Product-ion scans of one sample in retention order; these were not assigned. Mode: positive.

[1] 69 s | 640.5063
strong (>30%): 196.1416 214.1382 527.2466
medium (5-30%): 427.2737 612.2634 197.0954 186.0949 528.2817 613.4138 429.2292 215.1276
weak (<5%): 629.4152 576.0087 629.8674

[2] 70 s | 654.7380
strong (>30%): 196.0937 210.1249 214.1006 441.2110
medium (5-30%): 626.2958 527.2301 228.1013 541.1394 592.2125 211.1323 542.2981 528.2977 619.9603 635.7094

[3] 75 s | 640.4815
strong (>30%): 196.0995 214.1014 527.2487 427.2409
medium (5-30%): 197.1123 612.2617 613.2034 528.2028 215.0871 577.9501 445.2508 622.9712 186.1209
weak (<5%): 602.7927

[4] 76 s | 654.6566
strong (>30%): 196.0828 210.1195 441.2451 214.1003 541.2659
medium (5-30%): 527.2930 626.2502 427.2128 228.1049 211.1128 197.0372 610.0037 636.9525 200.1529

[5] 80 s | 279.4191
strong (>30%): 180.0586 219.0263
medium (5-30%): 219.9861 261.1833 153.0594 248.0712 201.1762 245.2290 181.9423 263.1841 133.1427 167.9649 260.1672 111.9905

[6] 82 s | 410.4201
strong (>30%): 283.1240 190.0340 289.0781 162.0717
medium (5-30%): 284.1295 191.0114 163.1677 391.1628 394.1594 269.1397 134.0786 392.1327 387.6673
weak (<5%): 231.1986

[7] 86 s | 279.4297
strong (>30%): 180.0559 219.0183
medium (5-30%): 153.0424 220.0294 263.2669 182.1015 262.1342 149.0446 260.1554 204.9642 168.0740 216.9777 231.1157 248.1341

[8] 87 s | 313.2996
strong (>30%): 257.1982 294.1876 109.1116 221.1479 181.9317 172.2104 117.0647 295.1267 229.1348 276.9766 296.0607
medium (5-30%): 253.0728 103.0984 297.0382

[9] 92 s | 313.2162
strong (>30%): 296.1998 257.3155 294.1960 109.1150 295.1649 253.8902 117.0532
medium (5-30%): 255.9840 197.0424 137.1568 295.7459 170.0530 291.9638 267.1244

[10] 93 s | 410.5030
strong (>30%): 283.1284 190.0222 162.0896
medium (5-30%): 284.0940 289.1667 191.0655 288.7235 163.1301 231.1972 134.0294 336.0858 290.1307
weak (<5%): 393.8552 387.9881

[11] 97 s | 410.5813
strong (>30%): 283.1429 189.9981
medium (5-30%): 162.1098 289.0587 284.1525 393.2776 134.1397 336.1523 191.0395
weak (<5%): 365.1061 217.1487 294.9601 285.1533 203.1051

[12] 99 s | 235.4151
strong (>30%): 220.0153 189.9691 206.9898 191.0673 217.0280 189.1061 136.0030 204.0408
medium (5-30%): 179.2190 135.0773 192.9662 159.0584 211.9137 193.9360

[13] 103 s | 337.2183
strong (>30%): 205.0807 267.0500 189.0181 249.0765
medium (5-30%): 143.0623 206.0615 221.0712 268.0859 190.0228 231.0417 320.0940 203.1345 303.2153 250.0715

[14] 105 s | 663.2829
strong (>30%): 607.2921 551.2833
medium (5-30%): 608.2937 552.2672 495.2235 549.1124 550.2288
weak (<5%): 336.2033 646.1805 496.0924 645.7111 551.8885

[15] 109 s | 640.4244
strong (>30%): 196.1105 214.1194 427.1958 527.2800
medium (5-30%): 612.1738 197.1599 186.0742 428.2060 445.2447 215.1124 576.0894 621.6654 528.2087 623.8818

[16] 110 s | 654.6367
strong (>30%): 210.1521 214.1295 196.1280 228.1463 626.2526
medium (5-30%): 541.3349 441.2358 638.1565 635.1789 211.1642 629.5870 459.1605 627.2426 457.9282

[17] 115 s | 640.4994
strong (>30%): 196.1189 214.0952 527.2596
medium (5-30%): 427.2043 612.2966 197.1302 427.4536 445.0387 310.1951 567.1899 565.2866 215.1009 620.6877 621.1743

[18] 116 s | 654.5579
strong (>30%): 196.1012 210.1491 441.2334 541.2081 213.9770
medium (5-30%): 607.9424 427.2864 626.3033 200.0750 625.6235 601.9265 273.8967 632.6522 609.9819

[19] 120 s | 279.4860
strong (>30%): 180.0468 219.0283
medium (5-30%): 220.0095 182.0854 261.0952 262.0200 263.2119 245.0833 233.1305 235.0548 148.0650 217.1578 179.1578 123.1595

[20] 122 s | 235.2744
strong (>30%): 207.0014 189.8935 217.1101 191.0375 187.9536 193.0357 219.9849 190.0669 193.9007 205.0732 221.0511
medium (5-30%): 176.1553 208.1111 149.0528

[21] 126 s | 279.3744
strong (>30%): 180.0312 219.0081
medium (5-30%): 149.9758 153.0782 182.1018 220.0715 149.1074 119.9976 207.0746 245.1334
weak (<5%): 178.9927 252.2106 147.9686 200.9625

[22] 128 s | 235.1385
strong (>30%): 207.0375 191.0124 217.0660 219.9220 189.9839
medium (5-30%): 136.0527 176.0765 131.0219 228.0843 188.9188 175.1292 192.9587 157.9879 193.9326

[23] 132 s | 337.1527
strong (>30%): 205.0912 267.0430 189.0334 249.0280 143.0504
medium (5-30%): 231.0837 221.1079 268.0829 206.1062 319.1994 190.0045 250.0377 193.1878 321.2270

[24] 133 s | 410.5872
strong (>30%): 283.1365 190.0215
medium (5-30%): 289.0321 162.0566 284.1212 288.6989 336.0732 389.3640 387.7706 338.1071 290.1333 391.1723 393.2339 392.1430

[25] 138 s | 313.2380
strong (>30%): 297.0475 123.0720 191.1157 109.1182 257.2028 267.2092 296.0921 235.9928 149.1559
medium (5-30%): 296.3078 266.0532 172.1667 240.0864 253.9626

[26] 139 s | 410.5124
strong (>30%): 283.1176 190.0616 162.0994
medium (5-30%): 289.1196 284.2081 134.1347 393.1956 336.1313 290.1005 191.0447 334.0519 299.0096 337.1317 215.0019

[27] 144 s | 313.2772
strong (>30%): 109.1161 123.1104 257.0877 266.9692 295.1916 297.0280 172.2164 137.0290 213.9918 294.0533 294.9266
medium (5-30%): 165.1266 246.0219 281.9592

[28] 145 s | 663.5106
strong (>30%): 607.3015 551.2371 608.3064 552.2855
medium (5-30%): 495.1865 609.3017 336.0855 646.2517 601.0603
weak (<5%): 496.1818 550.2726 549.2654 647.2606 618.8755

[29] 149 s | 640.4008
strong (>30%): 196.1037 214.1167
medium (5-30%): 612.2545 427.2061 527.3257 197.0519 622.0724 620.9424 528.2230 623.1129 613.7889 592.7946 595.1016 630.0644

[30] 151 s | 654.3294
strong (>30%): 196.0957 210.1046 214.0858
medium (5-30%): 228.1638 646.2429 197.0566 441.3178 637.1434 542.2505 622.5101 626.2195 541.0754 635.9936 636.6439

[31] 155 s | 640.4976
strong (>30%): 196.0983 214.1170 527.1907
medium (5-30%): 427.2757 197.1539 622.1985 382.9946 623.2723 428.0872 612.1495 604.1541 602.9778 622.8124 527.7141

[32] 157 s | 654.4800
strong (>30%): 196.1080 210.1208 541.2460 214.1244
medium (5-30%): 228.1498 527.1426 589.9669 636.3956 528.0948 634.9571 627.3347 617.7878 542.1823 427.1210

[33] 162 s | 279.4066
strong (>30%): 180.0131 219.0132 252.1582
medium (5-30%): 243.1371 162.0533 260.0392 189.0728 261.9864 153.0477 261.0875 181.1427 263.1428 208.0695 230.0234

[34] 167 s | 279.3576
strong (>30%): 180.0220 218.9977
medium (5-30%): 262.0875 201.0503 243.1108 182.0644 261.1434 205.0225 176.0220 252.0471 145.0402 249.0803 263.1753 208.1156

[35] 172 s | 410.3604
strong (>30%): 283.1366 190.0655 162.0966
medium (5-30%): 289.0381 284.1808 393.1193 288.7676 191.0905 336.1447 163.1230 391.0833 288.3068 365.0678 366.0753

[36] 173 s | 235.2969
strong (>30%): 189.9282 207.0266 191.0120 217.0317 189.1369
medium (5-30%): 212.8252 220.1234 193.8481 175.0293 144.0024 141.9278 133.0841 217.9918 193.0764

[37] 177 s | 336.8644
strong (>30%): 205.0838 267.0477 189.0350 249.0171 231.0851
medium (5-30%): 143.0736 206.0841 221.0011 291.9626 236.0254 190.0102 319.1161 318.1305 317.1479

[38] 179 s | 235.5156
strong (>30%): 191.0166 189.9198 216.9708 175.1254 206.9644 218.0583 220.0561 189.0541 121.0805 118.0006 162.9805 203.8362 207.2484 159.0986

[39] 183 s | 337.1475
strong (>30%): 205.0841 189.0135 267.0269 231.0123 249.0163 143.0557
medium (5-30%): 206.0923 221.1124 308.0365 319.1783 321.3885 289.9331 303.2711 115.1282

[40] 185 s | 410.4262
strong (>30%): 283.1577 190.0804 289.0902
medium (5-30%): 162.1201 284.1887 336.1550 392.0687 400.2813 391.8026 337.1133 287.2334 134.0979 386.8231 365.0973

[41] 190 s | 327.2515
strong (>30%): 133.0808
medium (5-30%): 177.1103 283.0883 221.0665 239.1334 309.1567 134.0932 195.0735
weak (<5%): 131.0018 308.1505 286.7979 253.9077 284.2013 262.8968

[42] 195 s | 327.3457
strong (>30%): 133.0573 308.1149 310.0294
medium (5-30%): 309.0236 164.0538 283.0417 177.1409 285.9924 239.0902 312.0800 324.7407 299.9359 223.2405 238.7718

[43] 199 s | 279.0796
strong (>30%): 249.1007 136.0921
medium (5-30%): 219.0700 180.0316 250.1278 232.0612 191.0971 215.1460 220.0096 245.1642 260.9264 243.0887 262.0866 107.1451

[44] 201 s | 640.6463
strong (>30%): 196.0939 214.0824 527.2332 427.1954
medium (5-30%): 528.1899 612.3636 624.0695 620.9860 593.8226 543.9270 603.0157 310.0807 215.0236 528.3875

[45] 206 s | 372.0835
strong (>30%): 354.1481 355.0467 177.0070
medium (5-30%): 307.0797 352.0469 235.9658 133.0635 336.1558 337.2675 326.1686 327.1920 341.9287 356.0328 236.9715

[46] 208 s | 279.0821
strong (>30%): 218.9994 179.9521 260.9784 182.0541
medium (5-30%): 248.0247 201.0146 149.1310 219.9838 184.0322 260.0708 214.9878 247.0182 244.9728 259.1324

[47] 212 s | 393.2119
strong (>30%): 300.1252 374.1891 373.1496 375.1146
medium (5-30%): 301.0433 331.0362 216.1151 371.6952 377.1756 199.1214 149.0032 370.0294 328.0734 268.0844

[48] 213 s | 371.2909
strong (>30%): 177.0718 133.0727 354.1436 327.2006 283.1070
medium (5-30%): 307.0434 352.1368 236.0302 221.0515 353.1638 265.0226 309.1061 175.0438 326.0184

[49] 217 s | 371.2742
strong (>30%): 295.1371 355.1100 133.0696 354.1798
medium (5-30%): 307.0965 177.0923 236.0315 337.1907 325.1634 327.0767 352.0681 221.1141 355.2689 353.1100

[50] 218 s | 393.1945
strong (>30%): 374.1455 149.0079 376.0780 373.1720 375.1922 268.1509 351.9777 371.0546
medium (5-30%): 369.8185 323.1668 375.6616 349.1961 291.1483 149.9796

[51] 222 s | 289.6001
strong (>30%): 270.1346 104.1011 118.0801 132.0258 272.0735
medium (5-30%): 271.1119 230.1814 273.0956 261.1684 194.0906 254.1286 212.1236 242.1553 254.8030

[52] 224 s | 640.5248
strong (>30%): 196.1370 214.1093 527.2487
medium (5-30%): 197.0626 612.2037 621.9113 427.2088 624.0300 620.9185 623.2590 186.0923 608.1797 528.1761 604.0640

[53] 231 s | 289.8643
strong (>30%): 270.1330 271.0937
medium (5-30%): 261.0950 272.1561 118.0495 272.9869 122.0257 251.7737 195.0801 260.2050 100.0663 198.1359 271.2740 215.0215

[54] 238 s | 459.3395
strong (>30%): 177.0681 133.1245 415.1952 371.1881 221.0690
medium (5-30%): 265.1306 441.1328 239.1154 327.1519 442.1077 309.1447 283.1404 353.1830 416.1720

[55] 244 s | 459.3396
strong (>30%): 442.1357 441.1855 440.1647 133.0915 404.1729 177.0991 422.1945 378.2899
medium (5-30%): 399.1276 442.8287 353.1309 265.0858 371.1571 415.1833

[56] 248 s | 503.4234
strong (>30%): 177.0896 485.1419 459.2173 415.1698 265.0764 221.0105
medium (5-30%): 486.0284 486.2604 460.2575 174.9978 309.1107 353.1613 283.0654 327.2120

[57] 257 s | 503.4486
strong (>30%): 485.1637 486.1068 484.0866
medium (5-30%): 487.1079 468.0599 253.0993 309.0685 355.0893 455.1463 177.1656 461.2788 469.0809 384.0265 415.1972

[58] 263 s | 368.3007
strong (>30%): 350.1724 351.1317
medium (5-30%): 322.1299 352.1859 349.1443 323.1178 332.1509
weak (<5%): 305.0831

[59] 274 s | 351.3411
strong (>30%): 333.1402
medium (5-30%): 334.1366 332.0949 335.1302 315.1750
weak (<5%): 308.1476 251.0967 303.0973 288.0104

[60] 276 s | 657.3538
strong (>30%): 639.1234 640.0946
medium (5-30%): 641.1338 640.2918 410.0771 638.1167 621.0978 622.0604 487.1390 486.0698 611.0466 196.1346
weak (<5%): 593.8502 595.0210

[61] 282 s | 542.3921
strong (>30%): 454.1048 496.0836 468.0946 316.0057 480.0904 281.9871 524.0681 236.0585
medium (5-30%): 470.1051 455.1021 297.9861 525.0358 436.1059 437.1367

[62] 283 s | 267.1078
strong (>30%): 249.0690
medium (5-30%): 231.0462 250.0798 239.0529 232.1318
weak (<5%): 185.0394 193.1161 205.0531

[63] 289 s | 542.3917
strong (>30%): 454.1374 524.0979 468.1159 526.1326 315.9682 496.0710 480.1071 282.0157 525.1636 298.0366 534.1768 236.0286 298.9475
medium (5-30%): 470.0933

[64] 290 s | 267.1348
strong (>30%): 249.0562 231.0784
medium (5-30%): 247.1379 250.0516 193.1226 239.0654 248.1084
weak (<5%): 189.1046 203.0228 163.0270 236.1161

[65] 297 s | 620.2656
strong (>30%): 481.1460 489.1072 488.1093 482.1452 601.8835
medium (5-30%): 490.1055 583.0989 601.1104 558.1285 603.8959 602.1765 556.1236 584.0607 335.0267

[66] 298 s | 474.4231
strong (>30%): 284.1393 312.1194
medium (5-30%): 330.1668 455.2069 457.1696 456.1582 266.1343 294.1355 313.0845 458.1352 339.0592 186.0886 285.1816 437.2113

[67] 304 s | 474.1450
strong (>30%): 454.1534 455.1588 456.2057 457.1517 199.0867
medium (5-30%): 438.2070 284.1606 312.1043 439.1707 412.3421 437.1558 177.0756 436.2304 221.1592

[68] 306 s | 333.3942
strong (>30%): 315.1396 314.1403 316.1478
medium (5-30%): 269.0339 273.0798 287.1136 316.9841 289.1046 251.1316 258.0486 245.0129 268.0926 140.0844 285.0243

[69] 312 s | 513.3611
strong (>30%): 245.0831 284.0101 373.1306 495.1897 414.1017
medium (5-30%): 414.6783 496.1214 494.0127 197.9852 246.0781 494.2633 281.9641 497.1134 199.1732

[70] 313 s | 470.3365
strong (>30%): 452.1960 453.1674 434.2092 451.2171 454.2130
medium (5-30%): 435.1580 388.2412 416.2126 406.2190 436.1645 412.2655 372.2186 389.2489 433.1581

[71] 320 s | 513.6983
strong (>30%): 284.0515 470.1429 471.1281 442.1654
medium (5-30%): 285.0204 496.1610 497.1070 469.1699 282.0036 468.1577 198.0745 300.0188 283.0894 495.1970

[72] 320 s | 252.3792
strong (>30%): 235.1641 233.0702 181.0753
medium (5-30%): 213.0844 209.1703 196.0220 160.0844 234.0841 195.1664 111.1036 205.0081 201.1161 174.8660 153.1050

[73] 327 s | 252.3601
strong (>30%): 235.0393 210.1302 233.0598
medium (5-30%): 234.1096 209.0835 231.2731 193.1083 236.0216 192.1058 134.1290 205.0843 233.1321 216.2094 211.1417

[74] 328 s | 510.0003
strong (>30%): 440.0946 284.0148 492.0880 281.9977 494.1286
medium (5-30%): 493.1520 491.1196 300.0164 265.9915 490.1495 441.1082 448.1572 450.0887 442.1262

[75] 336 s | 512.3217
strong (>30%): 284.0372 495.2082 494.1473 493.1437 496.1842
medium (5-30%): 285.0477 451.0471 452.2150 197.9691 267.0694 467.2034 441.1116 492.1422 283.0275

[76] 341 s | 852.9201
strong (>30%): 707.3834 706.4424
medium (5-30%): 398.3341 708.3394 399.3143 708.5554 850.6198
weak (<5%): 852.9326 424.3030

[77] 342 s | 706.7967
strong (>30%): 560.3254 561.3733 398.3205 399.3348
medium (5-30%): 562.3792 381.3419 367.2839
weak (<5%): 704.4625 689.2416 400.2958

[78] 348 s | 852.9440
strong (>30%): 707.3707 850.6443 706.4173 708.4330
medium (5-30%): 398.3406 399.2968 381.3643 840.5845 833.2449
weak (<5%): 608.0538

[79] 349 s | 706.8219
strong (>30%): 561.3239 560.3849 398.3010 399.3296 688.2150
medium (5-30%): 562.3281 688.9006 400.2843 686.9501 687.2261 644.0367 381.3025 672.3719 643.2413

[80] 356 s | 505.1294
strong (>30%): 375.1281 487.1793 488.2069
medium (5-30%): 486.2620 376.1903 485.1526 489.1525 469.2104 468.1298 443.0863 467.2316 395.2227 460.1089 458.1797

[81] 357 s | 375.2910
strong (>30%): 294.1217 249.0835 357.1762
medium (5-30%): 295.0786 356.1178 250.0847 148.0271 328.1624 355.2044 358.1016 286.1021
weak (<5%): 149.0592 339.0644 359.1348

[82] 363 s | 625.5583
strong (>30%): 488.0832 489.1295 606.1722
medium (5-30%): 608.2454 607.1663 609.1746 460.1283 591.1591 590.1730 462.0528 511.2315 589.1538
weak (<5%): 588.2520 364.1089

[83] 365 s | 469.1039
strong (>30%): 450.2009 237.0869 452.2080 451.3023
medium (5-30%): 192.9738 453.1711 449.2094 433.1981 432.1082 435.1998 149.0099 434.1179 334.1284 150.0338

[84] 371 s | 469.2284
strong (>30%): 450.1803 452.2053 451.2030 453.1927 449.2386
medium (5-30%): 433.2267 434.1727 297.1178 435.1809 391.2078 425.1798 432.0861 291.1570 409.1689

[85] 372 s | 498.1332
strong (>30%): 480.1427 190.0734 173.0536 341.1284 481.1736
medium (5-30%): 478.1660 479.1832 482.1661 342.1562 462.2323 268.1187 444.1171 273.0997 479.5681

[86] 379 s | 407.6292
strong (>30%): 389.1981
medium (5-30%): 390.1830 388.1730 371.1969 319.1304 337.1071 285.1304 391.1146 251.1856 269.1389 267.1204 379.2662
weak (<5%): 365.1913 263.2033

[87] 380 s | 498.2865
strong (>30%): 479.2039 480.1872 478.1838 481.2279 190.0568
medium (5-30%): 482.2723 451.2248 173.0616 439.1585 461.2481 436.2214 462.1818 341.1540 466.0569

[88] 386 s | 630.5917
strong (>30%): 614.1860 612.1991 613.1904 442.1364
medium (5-30%): 444.1344 388.1740 584.2258 370.1635 586.2246 386.1576 585.1802 594.2354 322.1464 462.1381

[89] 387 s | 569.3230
strong (>30%): 550.2362 551.2995 552.1782 284.1561 553.2369
medium (5-30%): 244.0887 495.3780 410.1823 533.2126 534.2938 286.1917 210.2220 344.1808 378.2638

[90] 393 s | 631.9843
strong (>30%): 614.2043 612.1962
medium (5-30%): 615.1682 613.1841 442.1404 586.2415 444.1454
weak (<5%): 584.2319 596.2717 616.2053

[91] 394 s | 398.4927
strong (>30%): 253.1501 379.1763 157.0939 327.2286 380.2806 310.2672 232.0355 126.1697 145.1336 129.1052 328.2025 382.2286 383.3273 147.0806

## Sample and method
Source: Fungi
Mass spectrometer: amaZon X
Preparation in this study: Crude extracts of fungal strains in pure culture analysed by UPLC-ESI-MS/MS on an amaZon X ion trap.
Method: UPLC-ESI-MS/MS, amaZon X
Material: crude extract of pure fungal culture
Setting: root endosphere isolate
Title: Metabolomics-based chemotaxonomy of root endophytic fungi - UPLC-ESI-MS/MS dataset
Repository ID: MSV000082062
